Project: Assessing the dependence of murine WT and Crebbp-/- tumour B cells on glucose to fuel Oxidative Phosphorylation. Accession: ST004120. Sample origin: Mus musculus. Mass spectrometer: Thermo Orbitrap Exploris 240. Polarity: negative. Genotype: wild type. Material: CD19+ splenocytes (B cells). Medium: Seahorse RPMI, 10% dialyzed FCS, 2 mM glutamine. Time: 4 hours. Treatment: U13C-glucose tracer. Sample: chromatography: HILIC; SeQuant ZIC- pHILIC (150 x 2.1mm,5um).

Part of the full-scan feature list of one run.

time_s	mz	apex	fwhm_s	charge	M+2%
263	310.902	4.2e4	14	-	-
264	106.041	2.1e5	7	-	-
264	74.025	9.7e4	6	-	-
270	226.003	5.7e4	13	-	-
271	74.025	8.8e4	9	-	-
272	270.102	2.1e5	20	-	-
272	202.108	4.0e4	13	-	-
272	158.119	3.9e4	11	-	-
273	624.284	5.1e4	19	-	-
273	348.091	4.1e4	15	-	-
274	124.991	2.9e5	14	-	-
274	248.057	4.2e4	22	-	-
275	165.058	9.5e4	10	-	-
275	298.957	3.4e4	9	-	-
278	166.051	5.6e4	14	-	-
279	79.957	9.7e4	111	-	-
280	189.040	2.3e5	16	-	-
281	116.929	2.0e5	30	-	-
281	273.883	3.8e4	9	-	-
281	267.233	3.3e4	134	-	-
281	278.928	3.3e4	127	-	-
283	106.041	3.3e5	4	-	-
283	254.015	3.1e5	30	-	-
283	83.025	9.6e4	4	-	-
283	165.058	9.6e4	10	-	-
283	236.005	7.2e4	37	-	-
283	91.030	5.8e4	8	-	-
283	82.042	4.2e4	26	-	-
283	123.056	3.7e4	41	-	-
284	392.031	8.5e4	203	-	-
285	267.074	7.8e4	13	-	-
285	338.895	3.9e4	122	-	-
287	176.010	1.5e5	129	-	-
287	429.151	4.2e4	28	-	-
288	226.996	6.9e4	41	-	-
290	471.009	4.8e4	136	-	-
291	491.991	8.5e4	126	-	-
291	166.050	5.2e4	16	-	-
292	410.042	1.3e5	200	-	-
293	165.058	9.8e4	4	-	-
293	265.148	7.0e4	125	-	-
293	485.134	4.5e4	70	-	-
295	148.044	7.4e4	14	-	-
295	322.009	6.8e4	13	-	-
297	74.025	9.5e4	24	-	-
297	470.009	2.0e5	178	-	-
297	499.149	5.0e4	69	-	-
299	280.903	5.1e4	122	-	-
302	681.097	3.9e4	123	-	-
304	74.025	9.3e4	15	-	-
304	390.981	4.4e4	81	-	-
305	298.914	1.2e5	189	-	-
305	469.012	5.5e4	123	-	-
305	137.036	3.4e4	69	-	-
307	136.991	8.5e4	150	-	-
308	166.057	1.2e5	6	-	-
308	414.876	5.2e4	82	-	-
308	166.061	4.3e4	28	-	-
309	225.044	3.5e4	213	-	-
310	165.058	9.3e4	9	-	-
311	414.170	3.7e4	13	-	-
312	106.041	1.8e5	8	-	-
312	166.050	5.9e4	22	-	-
316	222.098	5.2e4	13	-	-
316	87.020	3.8e4	228	-	-
316	284.024	3.5e4	95	-	-
316	184.109	3.3e4	135	-	-
317	165.058	9.5e4	7	-	-
318	166.050	5.8e4	19	-	-
318	603.119	5.2e4	203	-	-
320	380.186	7.7e4	121	-	-
320	209.091	5.5e4	93	-	-
320	412.074	4.3e4	97	-	-
324	165.058	1.1e5	7	-	-
324	288.058	8.2e4	125	-	-
327	191.035	4.4e4	88	-	-
327	297.917	3.4e4	192	-	-
328	358.880	5.7e4	127	-	-
328	569.968	4.9e4	96	-	-
328	421.041	4.2e4	66	-	-
328	411.090	1.4e5	101	-	-
328	165.058	9.9e4	13	-	-
330	390.949	4.8e4	38	-	-
330	344.062	3.7e4	67	-	-
331	166.061	4.3e4	7	-	-
333	370.869	3.7e4	10	-	-
334	243.062	4.7e4	11	-	-
334	178.054	3.5e4	172	-	-
335	74.025	9.6e4	6	-	-
335	350.095	3.3e4	206	-	-
337	194.906	5.4e5	71	-	-
337	272.883	1.5e5	10	-	-
337	195.906	7.6e4	88	-	-
337	296.114	3.5e4	63	-	-
338	124.122	7.0e5	7	-	-
338	166.050	5.0e4	14	-	-
339	157.123	6.3e5	108	-	-
339	343.063	4.3e5	82	-	-
339	505.151	4.0e4	76	-	-
339	527.133	3.5e4	95	-	-
